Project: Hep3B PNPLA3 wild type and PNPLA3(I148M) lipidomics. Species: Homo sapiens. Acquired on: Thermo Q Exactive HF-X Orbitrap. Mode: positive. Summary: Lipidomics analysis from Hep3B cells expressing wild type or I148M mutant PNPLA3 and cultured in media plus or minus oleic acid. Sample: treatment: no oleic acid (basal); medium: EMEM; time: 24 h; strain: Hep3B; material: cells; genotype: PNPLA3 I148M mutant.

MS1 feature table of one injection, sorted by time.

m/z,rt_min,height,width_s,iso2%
739.5714,23.40,7.1e5,175,-
1513.4379,23.42,1.3e6,5,-
778.7438,23.42,1.3e6,7,-
1023.9294,23.45,1.7e6,7,22
717.6119,23.46,1.0e6,162,-
1059.0057,23.46,7.3e5,17,-
997.9134,23.53,2.1e6,6,25
1048.9838,23.53,8.2e5,6,29
1435.3905,23.60,1.2e6,5,68
383.3670,23.60,9.3e5,6,-
369.3515,23.62,6.0e6,9,4
1475.4225,23.62,8.7e5,7,69
1099.0359,23.63,1.1e6,7,28
1032.9894,23.65,1.0e6,15,36
766.7435,23.68,1.1e6,7,15
1515.4528,23.68,7.1e5,6,63
1073.0206,23.69,1.9e6,17,-
1399.3132,23.74,1.3e6,7,62
1074.0238,23.81,1.5e6,16,-
1006.9734,23.83,1.1e6,6,24
1047.0048,23.89,3.0e6,16,30
1503.4521,24.00,8.9e5,5,51
780.7590,24.03,7.3e6,7,17
1548.4343,24.03,1.4e6,7,69
807.7702,24.03,8.3e5,7,-
1020.9885,24.15,2.9e6,7,22
234.0972,24.22,1.2e6,160,-
1491.4525,24.35,6.0e6,5,64
754.7432,24.35,1.4e6,7,17
1496.4053,24.35,8.0e5,7,69
1531.4833,24.37,6.2e5,8,76
1101.0509,24.43,8.2e5,9,34
1075.0357,24.53,1.4e6,8,29
1028.9155,24.73,7.5e5,141,-
760.6902,24.76,6.4e5,93,-
369.3514,24.77,1.8e6,8,-
985.8804,24.79,1.9e6,119,-
271.1515,24.91,1.7e6,155,-
217.1046,25.01,1.1e6,158,-
213.0870,25.03,1.6e6,5,-
362.9263,25.03,1.3e6,5,-
430.9140,25.03,1.1e6,5,-
498.9014,25.03,6.6e5,5,-
226.9516,25.04,4.8e6,5,-
294.9390,25.04,1.3e6,5,-
288.9221,25.04,1.2e6,7,-
242.9256,25.04,9.5e5,4,-
272.9444,25.04,8.5e5,5,-
220.9348,25.04,8.3e5,7,-
249.1548,25.06,8.9e5,6,15
230.1239,25.07,1.5e6,8,16
246.1014,25.15,2.6e6,13,-
760.5852,25.17,1.4e6,6,14
732.5537,25.17,9.9e5,4,-
227.0703,25.19,4.1e6,16,1
550.8749,25.19,7.7e5,4,-
316.0017,25.19,6.7e5,14,-
208.0394,25.27,1.8e6,27,-
